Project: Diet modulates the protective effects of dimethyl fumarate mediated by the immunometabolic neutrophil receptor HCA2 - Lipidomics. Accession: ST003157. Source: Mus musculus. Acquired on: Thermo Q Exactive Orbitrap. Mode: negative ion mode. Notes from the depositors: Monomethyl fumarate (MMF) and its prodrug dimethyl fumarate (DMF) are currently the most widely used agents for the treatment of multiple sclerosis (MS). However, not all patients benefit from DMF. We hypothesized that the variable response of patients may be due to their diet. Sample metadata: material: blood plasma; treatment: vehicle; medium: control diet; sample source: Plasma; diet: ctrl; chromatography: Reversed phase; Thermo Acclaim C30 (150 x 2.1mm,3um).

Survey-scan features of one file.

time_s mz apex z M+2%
805 888.6149 6.4e4 1 -
805 688.5922 6.0e4 - -
805 760.5537 5.0e4 - -
805 1034.5589 4.4e4 - -
805 642.5865 4.3e4 - -
807 838.6011 5.5e5 1 -
807 1468.8950 4.6e5 1 39
807 790.5774 3.3e5 1 -
807 1456.8945 2.4e5 1 33
807 906.5887 1.2e5 1 -
807 934.6614 1.0e5 1 -
807 722.5170 9.7e4 1 -
807 1536.8811 7.7e4 - -
807 974.5769 7.4e4 1 -
807 940.6857 6.4e4 1 -
807 858.5624 6.1e4 - -
807 1042.5659 5.8e4 - -
807 910.6183 5.6e4 1 -
807 824.6212 4.7e4 1 -
807 936.6364 4.5e4 - -
807 1110.5524 4.5e4 1 -
807 1524.8803 4.4e4 - -
807 926.5585 4.0e4 - -
809 869.6514 5.0e5 1 12
809 920.6496 4.6e5 1 19
809 868.6482 3.2e5 - -
809 1381.8629 1.5e5 1 35
809 896.6883 1.4e5 1 -
809 988.6367 1.2e5 1 -
809 1449.8511 7.5e4 1 40
809 1562.8975 6.8e4 1 40
809 1100.8409 5.2e4 1 -
809 1004.6243 4.2e4 1 -
811 1494.9106 3.8e5 1 44
813 786.5700 1.5e5 1 -
813 529.4649 1.3e5 1 -
813 895.6698 6.0e4 - -
813 612.5601 4.2e4 - -
815 916.6497 1.4e5 1 -
817 764.5632 2.1e5 1 19
817 872.5846 4.4e4 - -
817 832.5518 4.1e4 - -
820 994.6034 5.6e5 1 16
820 609.5605 5.0e5 1 8
820 1062.5910 4.3e5 1 18
820 1130.5781 3.1e5 1 19
820 1198.5661 2.4e5 1 20
820 930.5892 2.4e5 1 20
820 804.5968 2.1e5 1 -
820 1266.5521 1.9e5 1 23
820 626.5510 1.5e5 1 -
820 1066.5651 1.3e5 1 18
820 1334.5393 1.3e5 1 29
820 599.5316 1.1e5 1 -
820 1402.5278 1.1e5 1 30
820 1034.7408 8.4e4 1 -
820 1470.5160 7.2e4 1 -
820 1052.5611 7.2e4 - -
820 805.6485 6.8e4 - -
820 1202.5413 5.5e4 1 -
820 738.8920 5.4e4 - -
820 1120.5472 5.0e4 - -
820 1188.5326 4.8e4 - -
820 1079.5818 4.8e4 1 -
820 1280.5697 4.7e4 1 -
820 1212.5831 4.5e4 - -
820 1256.5193 4.5e4 - -
820 800.6134 4.4e4 - -
820 1538.5000 4.4e4 1 -
820 1270.5289 4.3e4 - -
820 1338.5187 4.3e4 - -
820 1348.5578 4.1e4 1 -
822 563.5545 2.4e5 1 -
822 998.5775 1.4e5 1 -
822 794.5752 8.7e4 1 24
822 1134.5526 8.2e4 1 -
822 854.6328 4.3e4 - -
825 943.6770 1.0e5 1 -
825 1011.6659 6.7e4 1 -
825 1355.8461 5.6e4 - -
825 815.6677 5.6e4 - -
825 1094.5958 4.4e4 - -
825 1079.6511 4.4e4 - -
827 890.6324 5.9e5 1 22
827 875.6901 4.7e5 1 16
827 1183.6029 1.7e5 1 17
827 972.5603 1.1e5 1 -
827 1251.5894 1.1e5 1 -
827 958.6201 9.8e4 1 -
827 1040.5489 9.1e4 1 -
827 1026.6077 6.1e4 1 -
827 1387.5664 5.3e4 1 -
827 1108.5357 4.9e4 - -
827 1176.5236 4.3e4 - -
829 826.6456 5.9e5 1 14
829 783.6416 5.2e5 1 14
829 754.5789 5.1e5 1 12
829 979.6394 4.5e5 1 19
829 780.6392 4.1e5 1 15
829 1047.6276 3.2e5 1 23
829 904.5727 2.2e5 1 -
829 822.5669 1.1e5 1 -
829 1387.8735 8.9e4 1 -
829 723.5970 8.7e4 1 -
829 1808.8335 8.7e4 1 40
829 1319.5779 8.2e4 1 -
829 1510.9034 7.6e4 1 56
829 894.6278 7.4e4 - -
829 1646.9790 6.7e4 1 -
829 1061.6411 6.5e4 1 -
829 636.5965 5.8e4 - -
829 1468.7415 5.5e4 3 -
829 2283.5197 5.0e4 - -
829 1662.8308 4.3e4 1 -
831 1672.8570 3.5e5 1 49
831 905.6725 2.3e5 1 -
831 1115.6149 2.2e5 1 24
831 1469.3963 1.8e5 1 -
831 1537.3826 1.3e5 1 -
831 1740.8458 1.3e5 1 55
831 932.7094 1.3e5 1 -
831 1502.8897 1.1e5 2 -
831 500.7863 1.1e5 - -
831 1605.3692 1.1e5 1 -
831 1550.8963 1.0e5 1 41
831 1136.8608 8.8e4 1 -
831 962.7198 8.0e4 1 -
831 993.6553 7.8e4 1 -
831 526.8169 7.5e4 - -
831 762.5684 7.4e4 1 -
831 1618.8854 7.4e4 1 -
831 1570.8794 7.1e4 2 -
831 994.9057 7.0e4 2 -
831 1470.0912 6.5e4 - -
831 673.5765 6.4e4 - -
831 970.6209 6.2e4 1 71
831 1673.3622 6.0e4 - -
831 1526.8511 5.6e4 1 50
831 2268.5460 5.4e4 1 -
831 890.5566 5.0e4 - -
831 1876.8211 4.9e4 1 -
831 1594.8362 4.8e4 1 63
831 1686.8801 4.7e4 1 -
831 1638.8648 4.0e4 2 -
834 857.6795 4.0e5 1 14
834 878.6534 3.7e5 1 42
834 956.6702 3.6e5 1 19
834 610.5808 3.6e5 1 -
834 656.5866 2.3e5 1 -
834 1008.7223 1.6e5 1 19
834 925.6673 1.1e5 1 -
834 926.9181 9.6e4 2 -
834 1024.6595 8.7e4 1 -
834 960.9126 8.0e4 2 -
834 892.9241 6.9e4 2 -
834 646.5575 6.0e4 - -
834 1092.6471 4.9e4 - -
834 1028.9008 4.5e4 2 -
834 1707.3510 4.3e4 - -
836 1452.9002 1.2e5 1 40
836 1219.8099 6.4e4 - -
840 828.5969 5.6e5 1 -
840 846.5676 3.3e5 1 16
840 788.5854 2.7e5 1 23
840 849.6750 2.4e5 1 14
840 914.5558 1.9e5 1 -
840 896.5850 1.4e5 1 -
840 1050.5319 1.2e5 1 -
840 964.5725 8.3e4 1 -
840 1186.5073 6.1e4 - -
840 790.5445 5.9e4 1 -
840 856.5725 5.1e4 - -
840 1100.5470 4.8e4 - -
840 1254.4909 4.1e4 - -
842 1500.9212 2.2e5 1 41
842 820.6122 1.8e5 1 21
842 918.6643 1.8e5 1 -
842 982.5440 1.8e5 1 15
842 873.6768 1.0e5 1 -
842 1118.5193 7.5e4 1 -
842 740.5645 7.2e4 1 -
842 1032.5605 6.3e4 1 -
842 986.6527 5.0e4 - -
844 868.6482 4.7e5 1 14
844 766.5797 3.4e5 1 14
844 1089.6008 8.7e4 1 -
844 936.6356 8.1e4 1 -
844 1265.8156 7.9e4 1 34
844 752.5642 7.2e4 1 -
847 862.6680 5.3e5 1 14
847 852.6377 1.8e5 1 41
847 930.6559 1.8e5 1 -
847 757.6258 1.5e5 1 -
847 1021.6131 1.0e5 1 -
847 834.5681 7.7e4 1 -
847 1157.5890 6.4e4 1 -
847 1004.6237 5.9e4 1 -
847 998.6448 5.0e4 - -
847 1225.5772 4.6e4 1 -
847 902.5562 4.0e4 - -
847 808.6260 4.0e4 - -
849 885.6397 2.5e5 1 13
849 953.6251 1.4e5 1 17
849 662.6127 1.2e5 1 -
849 708.6186 8.0e4 1 -
849 1072.6105 4.8e4 - -
851 812.5851 2.8e5 1 -
851 880.5718 5.4e4 1 -
851 1118.5780 5.0e4 - -
851 792.5945 4.4e4 1 -
851 1088.5473 4.3e4 - -
853 938.5552 6.5e5 1 -
853 1006.5427 5.4e5 1 -
853 1074.5298 4.1e5 1 -
853 1142.5171 2.6e5 1 -
853 1210.5047 1.9e5 1 -
853 869.6805 1.8e5 1 22
853 1278.4912 1.6e5 1 -
853 914.6154 1.3e5 1 -
853 1346.4775 1.0e5 1 31
853 1414.4671 8.7e4 1 -
853 982.6027 8.3e4 1 -
853 860.5388 7.6e4 1 45
853 786.6051 7.4e4 1 -
853 1050.5910 7.3e4 1 -
853 996.5141 6.9e4 1 64
853 1193.7932 6.4e4 1 -
853 1064.5005 6.1e4 1 49
853 928.5264 5.8e4 1 44
853 887.5579 5.7e4 1 -
853 1482.4535 5.4e4 1 -
853 1200.4744 4.8e4 - -
853 937.6746 4.7e4 1 -
853 1132.4862 4.6e4 1 -
853 955.5456 4.6e4 - -
853 1156.5325 4.4e4 - -
853 1254.5526 4.3e4 - -
853 1224.5159 4.3e4 - -
853 1292.5051 4.2e4 - -
853 1186.5664 4.1e4 1 -
855 906.5882 3.8e5 1 17
855 884.6435 2.5e5 - -
855 974.5760 2.1e5 1 20
855 1178.5401 8.3e4 1 28
855 978.6471 5.8e4 - -
855 1246.5274 5.5e4 1 -
855 1300.5735 4.4e4 - -
855 952.6323 4.1e4 - -
857 840.6606 4.7e5 1 -
857 910.6585 3.3e5 - -
857 794.6554 2.1e5 1 19
857 960.6356 2.0e5 1 -
857 1042.5640 1.7e5 1 -
857 1028.6240 1.3e5 1 24
857 1110.5515 1.1e5 1 22
857 908.6475 1.1e5 1 -
857 1096.6115 7.7e4 1 -
857 1164.5989 6.6e4 1 -
857 1232.5856 5.6e4 1 -
857 1494.9096 4.1e4 1 -
859 826.6816 5.7e5 1 16
859 940.6750 1.7e5 1 21
859 806.6112 9.6e4 - -
859 1179.8148 9.0e4 1 -
859 889.6778 9.0e4 1 -
859 864.6605 8.2e4 1 -
859 1008.6634 5.4e4 - -
859 854.6749 4.1e4 - -
861 1225.8201 1.5e5 1 29
861 944.6788 9.4e4 1 -
861 865.6198 8.2e4 - -
861 1293.8088 4.2e4 - -
864 720.3938 4.9e5 1 -
864 866.6314 4.8e5 1 -
864 734.4460 4.6e5 1 -
864 710.3646 3.7e5 - -
864 512.8014 2.6e5 - -
864 498.7859 2.6e5 1 55
864 469.7825 1.8e5 - -
864 352.8545 1.8e5 - -
864 483.7986 1.6e5 - -
864 366.8702 1.3e5 - -
864 514.8019 1.1e5 - -
864 311.1694 1.1e5 - -
864 339.2008 9.3e4 - -
864 465.7882 8.9e4 - -
864 526.8171 8.8e4 - -
864 841.6160 8.6e4 - -
864 792.8635 7.9e4 - -
864 686.4278 7.4e4 - -
864 1256.5075 7.4e4 - -
864 571.8517 7.2e4 - -
864 497.8142 7.2e4 - -
864 479.8039 7.1e4 - -
864 1324.4931 6.7e4 - -
864 428.0706 6.6e4 - -
864 648.3672 5.9e4 - -
864 553.8051 5.9e4 - -
864 496.7906 5.4e4 - -
864 557.8358 5.4e4 - -
864 420.8425 5.1e4 - -
864 510.8061 5.0e4 - -
864 539.7892 4.5e4 - -
864 384.9364 4.4e4 - -
864 326.1886 4.4e4 - -
867 848.5825 6.0e5 1 13
867 655.3382 4.0e5 - -
867 916.5706 3.1e5 1 -
867 984.5583 2.6e5 1 16
867 702.5473 2.6e5 1 -
867 588.9000 2.5e5 1 -
867 657.3352 2.4e5 - -
867 689.4114 1.9e5 - -
867 1052.5454 1.8e5 1 -
867 656.8881 1.7e5 - -
867 742.5789 1.6e5 1 -
867 1120.5330 1.4e5 1 -
867 1188.5194 1.2e5 - -
867 602.9158 1.0e5 - -
867 680.6221 9.0e4 - -
867 732.5946 7.5e4 1 -
867 738.8915 7.4e4 - -
867 394.8916 7.4e4 - -
867 934.6189 7.0e4 1 -
867 378.1539 6.5e4 - -
867 311.2023 6.4e4 - -
867 336.8597 5.7e4 - -
867 770.5346 5.1e4 - -
867 344.9992 4.6e4 - -
870 792.6159 5.5e5 1 13
870 783.6399 4.1e5 1 13
870 814.6438 2.9e5 1 -
870 774.4175 2.5e5 1 -
870 754.5779 2.5e5 1 -
870 784.4459 2.2e5 1 -
870 768.6382 1.8e5 1 -
870 452.9243 7.7e4 - -
870 822.5668 6.1e4 - -
870 527.4485 5.7e4 - -
870 860.6019 5.1e4 1 103
870 827.5681 5.0e4 - -
870 806.8791 4.8e4 - -
870 1455.5512 4.4e4 - -
873 800.6650 6.8e5 1 16
873 911.6513 6.4e5 1 16
873 766.5421 3.7e5 1 -
873 979.6383 3.7e5 1 17
873 984.7099 3.2e5 1 18
873 836.6421 2.5e5 1 36
873 914.6582 2.0e5 1 -
873 796.5504 1.8e5 1 -
873 1251.5880 1.4e5 1 19
873 1470.9053 1.2e5 1 -
873 864.5382 1.1e5 1 -
873 1319.5752 9.6e4 1 -
873 1052.6972 8.9e4 1 -
873 1508.9235 8.1e4 1 -
873 1387.5616 6.8e4 1 -
873 1188.6722 4.3e4 - -
876 1076.5440 5.7e5 1 -
876 1212.5194 3.1e5 - -
876 1047.6261 2.8e5 1 15
876 1280.5059 2.4e5 - -
876 667.5155 2.2e5 - -
876 520.9119 2.1e5 - -
876 1115.6130 2.1e5 1 22
876 882.5869 2.0e5 1 -
876 1183.6007 1.7e5 1 -
876 970.7226 1.5e5 - -
876 724.8758 1.3e5 - -
876 886.6194 1.1e5 1 -
876 950.5739 1.1e5 - -
876 930.5416 1.0e5 - -
876 932.5268 9.1e4 - -
876 1000.5166 8.8e4 - -
876 656.5128 8.6e4 - -
876 534.9277 8.2e4 - -
876 670.9041 7.5e4 - -
876 316.9485 7.1e4 - -
876 1068.5074 6.2e4 - -
876 1067.5181 6.1e4 - -
876 1136.4975 5.8e4 - -
876 578.8712 5.6e4 - -
876 892.4579 5.4e4 - -
876 860.8510 5.4e4 - -
876 646.8593 4.5e4 - -
876 808.6038 4.2e4 - -
876 1138.5127 4.1e4 - -
877 894.6613 6.6e5 1 17
877 1144.5314 4.3e5 1 -
877 1016.7285 2.6e5 - -
877 1348.4918 1.7e5 - -
877 734.5004 1.3e5 1 -
877 962.6480 1.2e5 - -
877 998.5278 1.1e5 - -
877 954.6051 8.3e4 1 -
877 1030.6366 7.7e4 - -
877 863.5548 7.4e4 - -
877 1362.5143 6.7e4 - -
877 1022.5887 6.7e4 - -
